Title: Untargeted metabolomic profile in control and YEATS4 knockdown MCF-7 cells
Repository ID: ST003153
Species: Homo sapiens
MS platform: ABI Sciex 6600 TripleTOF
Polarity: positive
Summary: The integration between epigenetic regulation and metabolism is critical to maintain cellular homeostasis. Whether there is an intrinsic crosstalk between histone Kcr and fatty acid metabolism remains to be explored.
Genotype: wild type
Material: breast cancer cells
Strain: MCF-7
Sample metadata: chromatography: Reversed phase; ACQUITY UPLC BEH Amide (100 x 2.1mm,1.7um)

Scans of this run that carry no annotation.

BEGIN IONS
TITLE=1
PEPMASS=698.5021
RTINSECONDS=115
71.060 3
75.942 3
146.984 14
184.078 38
295.122 7
493.450 7
515.436 17
519.464 7
639.425 27
698.504 100
END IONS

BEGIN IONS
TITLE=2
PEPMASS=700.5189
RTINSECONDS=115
86.098 4
146.984 7
184.083 9
472.312 1
495.459 3
515.430 1
517.448 12
641.438 24
698.519 5
700.522 100
END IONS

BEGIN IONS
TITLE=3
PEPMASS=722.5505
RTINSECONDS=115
73.960 3
86.098 3
184.080 98
185.088 13
186.087 10
495.472 10
517.445 16
641.438 39
700.515 100
704.567 6
END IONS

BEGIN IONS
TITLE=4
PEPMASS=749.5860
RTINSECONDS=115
57.956 3
86.100 3
104.112 7
105.114 3
110.863 3
184.078 97
185.082 14
722.579 17
731.591 17
749.585 100
END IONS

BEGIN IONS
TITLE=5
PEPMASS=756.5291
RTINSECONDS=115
184.080 100
749.589 4
END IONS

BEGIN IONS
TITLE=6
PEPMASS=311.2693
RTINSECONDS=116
45.024 50
57.070 50
67.076 50
69.073 100
83.087 50
85.064 50
93.070 50
95.082 50
97.102 100
137.090 100
END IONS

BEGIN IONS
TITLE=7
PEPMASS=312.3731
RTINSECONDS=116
46.950 3
55.064 3
57.067 6
59.052 3
60.081 6
69.054 3
81.049 3
95.088 6
150.060 6
312.374 100
END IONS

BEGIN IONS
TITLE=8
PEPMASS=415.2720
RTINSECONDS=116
70.067 17
86.098 9
134.086 16
141.110 29
169.103 100
229.164 9
247.173 16
282.196 7
300.209 9
312.379 9
END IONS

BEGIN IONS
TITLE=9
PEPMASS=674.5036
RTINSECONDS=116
184.078 100
533.478 13
674.511 45
END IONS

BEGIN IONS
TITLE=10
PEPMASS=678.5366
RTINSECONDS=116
184.080 100
678.536 48
END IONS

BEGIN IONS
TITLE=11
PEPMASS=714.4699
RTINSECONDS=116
184.081 73
573.508 16
678.532 100
END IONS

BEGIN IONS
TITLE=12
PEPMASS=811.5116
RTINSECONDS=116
155.858 6
184.081 100
185.082 14
262.058 14
573.512 21
655.456 9
670.593 9
714.544 24
726.533 51
793.584 9
END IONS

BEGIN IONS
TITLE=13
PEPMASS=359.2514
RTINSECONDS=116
53.057 25
109.077 25
121.102 50
123.028 25
132.024 25
136.071 25
137.926 25
238.230 100
271.100 50
296.227 50
END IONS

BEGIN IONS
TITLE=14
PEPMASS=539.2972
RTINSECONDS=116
79.056 23
98.989 23
129.066 23
149.065 23
155.014 56
201.164 23
283.063 34
311.250 56
367.327 45
385.291 100
END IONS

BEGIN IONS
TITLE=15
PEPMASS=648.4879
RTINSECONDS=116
184.078 100
507.491 5
631.374 9
END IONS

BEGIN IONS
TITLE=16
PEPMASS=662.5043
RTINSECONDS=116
184.080 20
521.478 100
648.506 4
662.502 9
END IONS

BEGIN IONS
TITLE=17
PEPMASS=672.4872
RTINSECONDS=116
46.061 6
76.042 6
109.998 6
133.087 12
184.080 100
523.476 12
608.417 12
613.416 17
664.526 51
672.491 46
END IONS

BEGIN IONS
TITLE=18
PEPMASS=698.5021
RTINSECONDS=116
40.051 4
41.961 4
184.082 15
221.101 7
493.453 7
515.430 21
639.430 38
672.498 7
687.358 7
698.497 100
END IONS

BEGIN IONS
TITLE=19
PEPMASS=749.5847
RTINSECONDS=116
125.005 7
184.080 81
185.080 9
608.539 5
639.422 7
698.501 17
731.588 20
749.586 100
END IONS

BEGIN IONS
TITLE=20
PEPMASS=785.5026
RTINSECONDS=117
86.100 3
89.062 3
184.078 100
185.082 15
339.297 3
626.545 3
643.573 3
644.561 8
700.515 12
749.593 21
END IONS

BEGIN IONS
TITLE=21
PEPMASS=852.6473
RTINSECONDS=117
72.911 9
105.998 9
162.017 9
169.021 18
183.015 9
184.082 78
185.076 9
804.609 100
834.602 18
852.656 91
END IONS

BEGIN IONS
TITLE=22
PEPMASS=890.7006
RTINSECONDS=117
104.101 33
105.014 33
184.083 67
249.128 33
310.724 33
419.468 33
427.336 33
524.042 33
834.651 100
852.681 67
END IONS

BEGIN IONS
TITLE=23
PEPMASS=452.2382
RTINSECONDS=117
83.875 20
86.098 40
104.059 40
113.057 20
120.083 100
242.146 40
243.752 40
243.952 40
244.156 40
279.185 40
END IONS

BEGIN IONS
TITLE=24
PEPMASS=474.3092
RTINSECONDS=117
50.034 33
84.014 33
91.100 33
120.085 100
161.101 67
182.140 33
184.070 33
222.181 33
262.144 67
285.255 67
END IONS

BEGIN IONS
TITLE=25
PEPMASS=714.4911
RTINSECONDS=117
313.291 5
452.289 5
509.050 5
531.442 8
571.753 5
573.519 100
621.469 5
655.460 18
701.512 5
712.300 5
END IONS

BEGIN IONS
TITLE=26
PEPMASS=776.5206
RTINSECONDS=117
184.080 100
185.084 4
375.716 4
473.559 4
573.499 22
635.523 9
655.467 7
714.552 13
717.451 4
758.597 23
END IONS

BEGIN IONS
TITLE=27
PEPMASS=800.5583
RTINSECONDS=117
92.009 4
107.105 4
184.080 70
659.554 9
678.551 9
715.540 9
741.485 9
758.597 18
776.613 100
782.593 70
END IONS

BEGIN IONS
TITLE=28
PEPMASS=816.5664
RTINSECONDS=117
80.929 13
103.922 13
130.925 13
184.082 75
185.080 13
715.529 26
768.850 26
782.613 100
798.632 26
800.667 53
END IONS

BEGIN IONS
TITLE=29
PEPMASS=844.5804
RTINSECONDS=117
85.098 33
107.009 33
184.085 100
185.076 33
267.084 33
281.250 67
300.755 33
785.489 67
798.593 67
816.633 100
END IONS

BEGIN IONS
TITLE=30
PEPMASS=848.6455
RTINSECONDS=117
155.165 8
157.064 8
184.080 33
275.263 8
551.537 25
830.596 17
831.584 17
844.444 17
844.595 17
848.648 100
END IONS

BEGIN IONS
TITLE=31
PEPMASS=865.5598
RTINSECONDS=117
58.983 40
119.046 20
122.896 20
184.082 80
185.034 20
202.040 20
210.125 20
726.537 80
780.581 100
848.635 60
END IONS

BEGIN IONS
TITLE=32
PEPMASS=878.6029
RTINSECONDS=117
116.105 25
184.076 100
256.093 25
619.512 50
745.501 50
754.550 50
780.589 75
846.970 50
860.657 50
865.702 75
END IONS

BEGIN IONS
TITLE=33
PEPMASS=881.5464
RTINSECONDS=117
75.030 33
184.083 67
221.747 33
259.129 33
265.234 33
306.918 33
413.677 67
678.500 67
742.523 67
878.672 100
END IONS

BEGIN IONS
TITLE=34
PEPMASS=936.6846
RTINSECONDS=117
184.072 25
205.130 25
224.001 25
224.794 25
294.314 25
323.730 25
473.107 50
700.519 50
881.595 50
936.676 100
END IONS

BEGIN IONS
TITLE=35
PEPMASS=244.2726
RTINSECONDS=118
55.057 35
57.072 59
67.055 35
69.072 35
71.088 59
81.072 47
83.085 35
93.073 47
97.105 35
130.066 100
END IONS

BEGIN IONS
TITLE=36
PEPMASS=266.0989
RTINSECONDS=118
59.052 5
78.986 5
87.046 5
100.076 4
101.064 4
103.041 5
131.039 4
136.066 100
137.061 4
END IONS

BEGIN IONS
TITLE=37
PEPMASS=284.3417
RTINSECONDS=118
43.054 2
57.070 2
58.065 2
60.082 6
85.104 4
136.067 20
165.067 4
211.088 4
221.070 4
284.339 100
END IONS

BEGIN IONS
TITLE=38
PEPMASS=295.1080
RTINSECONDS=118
57.075 11
67.051 11
70.030 11
87.050 21
96.050 11
100.033 11
136.067 53
142.033 21
229.086 21
284.342 100
END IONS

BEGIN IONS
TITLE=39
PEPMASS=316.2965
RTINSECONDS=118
57.068 17
60.046 85
67.055 17
71.087 17
136.074 34
158.079 34
256.106 51
278.260 34
280.273 100
299.120 34
END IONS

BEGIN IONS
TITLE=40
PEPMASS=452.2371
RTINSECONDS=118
80.045 8
86.100 16
89.062 8
120.085 100
131.068 8
133.092 8
136.064 16
146.069 8
279.182 40
311.272 16
END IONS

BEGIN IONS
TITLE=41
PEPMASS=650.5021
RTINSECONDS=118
184.080 100
650.505 26
END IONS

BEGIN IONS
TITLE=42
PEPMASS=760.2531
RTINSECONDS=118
184.080 100
185.080 4
END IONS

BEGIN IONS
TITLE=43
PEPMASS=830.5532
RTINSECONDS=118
184.084 27
759.600 4
760.612 100
END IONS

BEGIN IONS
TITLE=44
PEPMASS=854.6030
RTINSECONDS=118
50.984 12
115.061 12
184.082 100
185.082 12
331.161 12
345.206 12
498.578 12
544.366 35
795.514 35
830.604 89
END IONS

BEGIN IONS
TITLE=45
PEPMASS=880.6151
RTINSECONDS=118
172.011 20
184.078 80
185.075 20
238.048 20
377.797 20
416.503 20
478.890 20
539.655 20
854.616 100
880.620 100
END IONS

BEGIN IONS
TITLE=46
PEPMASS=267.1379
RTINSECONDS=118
81.045 39
122.075 100
123.082 70
124.091 26
136.072 13
137.066 19
139.104 13
209.153 19
237.147 26
238.107 13
END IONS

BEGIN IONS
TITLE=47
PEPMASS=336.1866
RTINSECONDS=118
89.061 34
105.071 86
114.038 17
122.075 34
123.083 17
124.088 17
136.069 17
177.079 34
267.163 34
336.187 100
END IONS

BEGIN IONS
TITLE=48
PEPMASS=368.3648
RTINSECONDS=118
55.054 15
59.047 15
101.057 15
158.012 15
185.166 15
194.850 15
216.236 15
237.119 15
238.923 15
309.299 100
END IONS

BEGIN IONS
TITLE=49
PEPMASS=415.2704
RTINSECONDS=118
70.068 32
86.100 12
116.073 4
134.086 27
141.107 35
157.140 6
169.103 100
229.167 11
247.176 11
282.189 12
END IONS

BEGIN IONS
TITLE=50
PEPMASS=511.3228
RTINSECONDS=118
57.071 6
69.071 9
97.103 6
109.104 6
133.928 6
155.014 12
169.098 9
247.070 6
339.302 100
475.292 9
END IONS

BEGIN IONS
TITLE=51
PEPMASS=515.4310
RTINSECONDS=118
124.155 25
137.040 25
143.023 100
155.007 50
212.903 25
221.158 25
261.265 25
271.147 25
279.333 25
339.305 100
END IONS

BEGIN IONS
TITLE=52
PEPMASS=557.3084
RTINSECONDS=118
81.072 27
98.985 27
155.012 54
173.030 27
225.172 27
247.081 27
293.233 40
311.245 54
385.289 100
557.302 27
END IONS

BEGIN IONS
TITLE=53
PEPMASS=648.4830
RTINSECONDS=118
86.069 4
89.060 4
98.852 4
99.115 4
135.964 4
184.082 100
201.762 4
385.292 7
507.463 11
631.374 11
END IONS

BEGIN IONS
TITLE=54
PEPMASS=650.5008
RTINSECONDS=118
184.080 100
650.505 25
END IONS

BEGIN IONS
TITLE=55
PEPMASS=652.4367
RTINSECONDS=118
184.078 100
185.078 14
186.085 8
635.421 11
650.505 38
END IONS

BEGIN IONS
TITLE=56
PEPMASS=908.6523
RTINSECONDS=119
51.986 7
116.152 7
184.074 45
241.205 7
259.931 7
276.963 7
287.969 7
475.200 14
858.622 35
908.652 100
END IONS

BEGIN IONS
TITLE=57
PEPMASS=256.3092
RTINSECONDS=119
43.055 6
45.036 3
57.074 8
60.084 33
69.036 3
71.088 8
89.065 6
139.094 3
153.951 3
256.309 100
END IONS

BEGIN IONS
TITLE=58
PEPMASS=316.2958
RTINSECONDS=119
55.059 16
57.070 16
60.047 65
67.056 16
70.062 16
105.074 33
256.109 100
256.311 82
257.120 33
280.278 33
END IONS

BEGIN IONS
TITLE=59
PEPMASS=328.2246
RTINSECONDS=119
57.070 26
70.033 26
88.041 26
98.989 39
140.114 26
156.070 26
168.071 26
198.079 26
208.134 26
254.149 100
END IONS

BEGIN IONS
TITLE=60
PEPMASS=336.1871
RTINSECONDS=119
59.056 5
99.024 5
105.073 60
160.047 14
161.055 5
176.079 5
177.083 5
196.180 9
248.110 9
336.182 100
END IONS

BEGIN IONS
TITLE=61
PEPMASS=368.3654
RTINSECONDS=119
55.042 13
67.982 13
77.039 13
87.043 13
101.064 13
107.000 13
111.007 13
151.159 27
177.151 27
309.287 100
END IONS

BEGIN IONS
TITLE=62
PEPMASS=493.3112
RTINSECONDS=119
67.056 10
109.081 16
135.123 10
155.011 26
247.254 16
265.260 16
339.297 100
385.102 16
403.081 10
475.299 16
END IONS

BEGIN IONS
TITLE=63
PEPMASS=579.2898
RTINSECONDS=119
85.941 15
125.989 15
149.813 29
176.995 15
195.011 29
339.297 44
425.271 29
438.342 29
487.230 29
579.296 100
END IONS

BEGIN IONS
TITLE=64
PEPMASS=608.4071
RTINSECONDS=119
89.065 60
133.087 100
177.123 40
184.082 60
195.009 40
265.182 40
376.919 40
579.286 60
591.397 80
608.412 60
END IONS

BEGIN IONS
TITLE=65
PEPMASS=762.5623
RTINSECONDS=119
184.078 100
185.082 17
186.086 6
311.275 4
603.561 4
621.509 17
728.547 6
744.582 5
END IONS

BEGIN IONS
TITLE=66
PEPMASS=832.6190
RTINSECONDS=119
184.080 72
621.579 4
762.626 14
832.620 100
END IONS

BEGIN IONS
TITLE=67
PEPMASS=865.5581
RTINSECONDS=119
158.113 15
184.084 59
201.068 15
262.065 15
275.798 29
311.384 15
320.260 15
333.410 15
780.571 74
854.612 100
END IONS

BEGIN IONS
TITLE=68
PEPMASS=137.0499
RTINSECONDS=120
66.024 11
67.030 22
68.025 22
92.059 11
93.033 11
94.068 22
95.046 22
119.041 22
120.045 100
122.091 22
END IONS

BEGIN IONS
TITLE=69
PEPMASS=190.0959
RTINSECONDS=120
41.042 25
58.996 100
61.010 50
67.057 50
69.072 50
70.896 50
86.098 50
86.991 50
118.068 50
120.054 50
END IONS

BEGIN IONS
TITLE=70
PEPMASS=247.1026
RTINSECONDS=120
43.016 4
58.999 4
84.090 4
89.961 4
96.072 4
104.989 4
116.111 9
116.927 4
130.073 9
136.064 100
END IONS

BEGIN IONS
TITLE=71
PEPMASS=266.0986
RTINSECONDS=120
56.054 3
73.029 7
78.988 3
85.033 3
94.068 3
96.091 3
119.038 5
131.035 5
136.064 100
266.101 10
END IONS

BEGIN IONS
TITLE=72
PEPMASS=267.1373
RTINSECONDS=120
81.047 37
98.986 23
122.077 100
123.082 44
124.093 28
136.064 19
137.064 23
209.147 23
237.147 23
239.164 19
END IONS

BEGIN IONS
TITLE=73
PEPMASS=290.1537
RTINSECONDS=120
57.070 9
58.065 13
60.044 9
71.088 9
74.061 13
88.080 9
93.072 9
118.089 13
122.078 13
242.254 100
END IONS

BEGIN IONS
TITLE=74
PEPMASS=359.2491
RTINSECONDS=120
56.049 16
76.022 16
97.012 16
135.118 16
238.231 100
269.115 24
279.190 32
296.215 46
314.223 43
342.224 24
END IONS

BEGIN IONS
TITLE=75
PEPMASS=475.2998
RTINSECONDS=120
53.067 20
69.069 20
135.123 40
137.002 100
149.036 40
155.014 40
238.222 40
339.310 40
362.128 40
475.296 60
END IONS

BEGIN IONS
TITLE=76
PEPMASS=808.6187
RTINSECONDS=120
184.080 37
808.618 100
END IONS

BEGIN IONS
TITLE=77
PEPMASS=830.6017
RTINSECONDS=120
184.078 25
771.531 4
808.618 100
830.601 51
END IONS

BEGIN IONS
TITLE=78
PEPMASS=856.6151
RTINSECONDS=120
86.099 3
100.017 3
146.985 3
184.078 27
185.079 7
193.006 3
771.547 7
830.609 25
838.567 7
856.619 100
END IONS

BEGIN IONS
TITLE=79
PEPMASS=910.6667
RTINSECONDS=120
65.936 2
86.100 2
117.902 2
141.145 2
184.078 38
185.081 2
717.031 4
754.570 4
856.610 24
910.671 100
END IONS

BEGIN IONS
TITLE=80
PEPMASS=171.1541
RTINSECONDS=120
55.056 15
58.067 100
69.048 15
72.048 30
81.061 23
88.043 23
122.100 23
135.066 15
144.074 23
154.053 15
END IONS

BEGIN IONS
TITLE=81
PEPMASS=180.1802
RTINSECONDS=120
43.028 27
45.035 100
57.069 68
68.028 27
79.054 27
95.087 27
96.043 27
97.993 54
107.050 95
112.067 27
END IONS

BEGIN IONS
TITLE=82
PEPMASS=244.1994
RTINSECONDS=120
55.055 36
69.072 46
81.071 58
83.088 100
93.072 42
95.089 54
97.104 50
107.088 46
121.105 40
180.180 55
END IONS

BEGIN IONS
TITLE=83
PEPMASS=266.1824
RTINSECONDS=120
55.054 5
59.050 6
67.055 5
73.029 5
83.089 5
97.101 5
107.089 6
119.032 5
136.064 100
180.180 8
END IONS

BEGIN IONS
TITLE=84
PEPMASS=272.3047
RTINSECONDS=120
43.055 9
44.049 17
46.984 9
62.063 17
70.067 100
75.027 34
78.985 9
93.072 26
127.067 17
136.069 43
END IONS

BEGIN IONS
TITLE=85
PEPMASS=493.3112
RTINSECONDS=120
46.953 5
67.055 10
107.086 10
109.104 15
116.056 10
155.014 29
265.262 20
339.300 100
385.099 10
475.293 15
END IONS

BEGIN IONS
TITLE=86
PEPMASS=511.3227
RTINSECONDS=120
95.088 6
97.098 4
129.049 4
155.020 6
173.030 4
265.255 6
339.302 100
340.302 4
472.020 4
475.299 8
END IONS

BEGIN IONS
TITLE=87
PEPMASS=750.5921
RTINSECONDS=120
67.989 3
184.078 60
185.082 5
186.080 3
339.307 14
496.368 7
609.500 5
691.470 5
732.551 10
750.587 100
END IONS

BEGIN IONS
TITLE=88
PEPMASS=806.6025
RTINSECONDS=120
184.082 59
750.587 4
806.600 100
END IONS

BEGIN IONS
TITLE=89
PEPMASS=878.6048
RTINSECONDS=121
184.080 53
603.551 6
700.501 6
732.566 6
754.566 9
780.567 9
819.524 6
861.619 6
862.654 61
878.607 100
END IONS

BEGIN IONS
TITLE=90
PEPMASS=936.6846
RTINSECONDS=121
49.040 4
153.982 4
181.818 4
184.082 28
233.802 4
234.060 4
771.718 9
783.200 9
878.624 40
936.686 100
END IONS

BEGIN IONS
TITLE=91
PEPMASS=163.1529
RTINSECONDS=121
45.034 33
77.042 33
80.055 67
81.075 33
106.069 67
117.061 67
120.088 100
130.065 67
132.087 67
136.061 67
END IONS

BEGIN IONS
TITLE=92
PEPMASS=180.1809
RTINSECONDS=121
41.043 19
45.035 100
55.054 19
57.069 19
74.027 19
77.042 19
79.058 37
96.083 19
97.992 19
107.053 93
END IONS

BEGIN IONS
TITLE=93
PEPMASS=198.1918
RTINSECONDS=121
43.055 33
44.050 33
55.054 100
69.073 67
83.094 33
84.085 33
86.033 33
93.072 100
98.979 100
107.050 67
END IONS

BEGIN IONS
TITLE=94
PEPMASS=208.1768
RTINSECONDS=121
59.048 11
82.062 8
91.053 8
110.060 8
123.071 11
142.070 8
178.130 19
192.148 15
193.155 55
208.175 100
END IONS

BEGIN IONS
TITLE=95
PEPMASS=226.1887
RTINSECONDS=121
55.054 86
57.073 53
67.054 56
69.071 76
79.054 35
81.072 100
83.088 100
95.088 69
107.089 60
121.105 47
END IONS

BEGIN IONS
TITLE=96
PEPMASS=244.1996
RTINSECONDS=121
55.054 64
57.070 43
69.071 73
81.072 68
83.086 100
93.072 39
95.088 63
97.105 66
107.088 46
180.179 51
END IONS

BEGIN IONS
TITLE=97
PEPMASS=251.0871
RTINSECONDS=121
55.055 4
59.051 5
81.073 5
83.086 5
95.085 5
97.104 5
107.088 5
137.053 100
181.165 5
223.982 9
END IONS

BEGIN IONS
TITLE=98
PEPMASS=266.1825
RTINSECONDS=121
73.030 3
119.037 3
136.064 100
137.055 3
END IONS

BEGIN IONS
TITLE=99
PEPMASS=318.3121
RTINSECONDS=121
58.067 44
60.049 59
61.029 30
74.062 15
84.940 15
91.060 100
95.088 15
136.069 59
148.084 44
226.221 74
END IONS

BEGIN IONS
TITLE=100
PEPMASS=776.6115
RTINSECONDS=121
184.082 53
758.606 22
776.614 100
END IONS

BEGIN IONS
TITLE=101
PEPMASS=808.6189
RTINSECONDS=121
184.080 44
749.548 2
776.614 5
808.621 100
END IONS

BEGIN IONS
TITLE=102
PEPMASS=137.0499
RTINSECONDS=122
55.044 10
65.041 19
68.052 10
82.043 10
92.024 10
93.061 10
94.068 29
110.038 19
119.040 38
120.042 100
END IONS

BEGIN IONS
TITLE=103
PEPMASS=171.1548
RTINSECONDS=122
42.033 8
55.056 13
58.066 100
69.046 8
72.045 11
79.059 8
80.052 8
96.081 11
117.055 8
144.065 8
END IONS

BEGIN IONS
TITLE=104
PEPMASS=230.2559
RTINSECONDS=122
41.037 25
43.055 50
44.053 50
52.026 25
55.002 25
57.069 100
58.071 50
62.062 25
69.075 25
71.091 50
END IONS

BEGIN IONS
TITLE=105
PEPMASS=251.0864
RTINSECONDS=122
59.053 5
119.037 3
137.053 100
196.972 6
223.982 12
END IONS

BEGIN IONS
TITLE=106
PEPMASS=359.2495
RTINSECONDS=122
67.054 12
97.015 12
137.053 23
219.187 12
238.226 100
253.176 12
279.183 23
296.213 38
314.230 23
342.223 18
END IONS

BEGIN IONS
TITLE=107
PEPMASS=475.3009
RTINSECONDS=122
95.088 67
98.985 33
110.014 33
137.005 100
155.020 67
211.050 67
238.239 67
296.218 67
339.302 67
362.131 67
END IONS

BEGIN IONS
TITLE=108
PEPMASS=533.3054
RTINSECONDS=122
125.078 5
143.020 11
177.003 11
195.011 43
247.070 11
269.061 5
339.305 16
441.263 11
515.304 11
533.304 100
END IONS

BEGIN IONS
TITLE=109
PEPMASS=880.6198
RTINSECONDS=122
86.098 4
184.078 31
219.268 4
229.292 4
268.260 4
338.216 4
533.314 8
862.634 8
863.584 8
880.612 100
END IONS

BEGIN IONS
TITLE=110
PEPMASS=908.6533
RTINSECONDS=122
68.033 2
86.098 2
124.999 2
184.080 48
417.195 3
810.569 3
849.574 5
862.601 3
880.624 8
908.661 100
END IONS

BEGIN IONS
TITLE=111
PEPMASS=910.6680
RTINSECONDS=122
81.045 1
125.001 1
130.893 1
183.019 1
184.078 27
185.082 1
189.996 1
620.433 3
908.644 27
910.670 100
END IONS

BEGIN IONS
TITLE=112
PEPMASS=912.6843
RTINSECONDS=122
59.008 5
60.066 5
86.097 5
157.993 5
184.080 100
185.084 10
249.777 5
400.124 5
421.437 5
910.679 57
END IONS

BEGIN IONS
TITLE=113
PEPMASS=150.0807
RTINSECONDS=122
56.053 50
65.040 75
67.055 100
77.041 75
93.057 75
94.070 100
95.052 50
96.061 50
122.064 75
150.083 75
END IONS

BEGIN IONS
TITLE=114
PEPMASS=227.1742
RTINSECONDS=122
41.038 33
43.055 33
55.057 67
68.063 67
79.055 67
83.082 100
95.091 67
96.047 67
98.106 67
181.106 67
END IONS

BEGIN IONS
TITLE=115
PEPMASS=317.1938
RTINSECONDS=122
44.053 15
65.037 15
74.069 15
86.100 76
104.075 30
115.088 45
119.089 30
143.087 61
147.083 100
208.185 30
END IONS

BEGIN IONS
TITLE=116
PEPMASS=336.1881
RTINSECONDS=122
54.027 15
86.965 15
89.065 45
95.073 15
105.071 60
114.036 30
119.092 30
160.048 45
165.020 30
336.190 100
END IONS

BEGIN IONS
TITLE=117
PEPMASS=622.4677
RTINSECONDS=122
133.089 24
184.080 100
198.112 12
221.118 12
231.051 12
280.015 12
283.253 12
336.187 24
355.078 12
622.462 48
END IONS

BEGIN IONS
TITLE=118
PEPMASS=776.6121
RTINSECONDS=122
184.078 60
522.368 2
758.598 12
776.610 100
END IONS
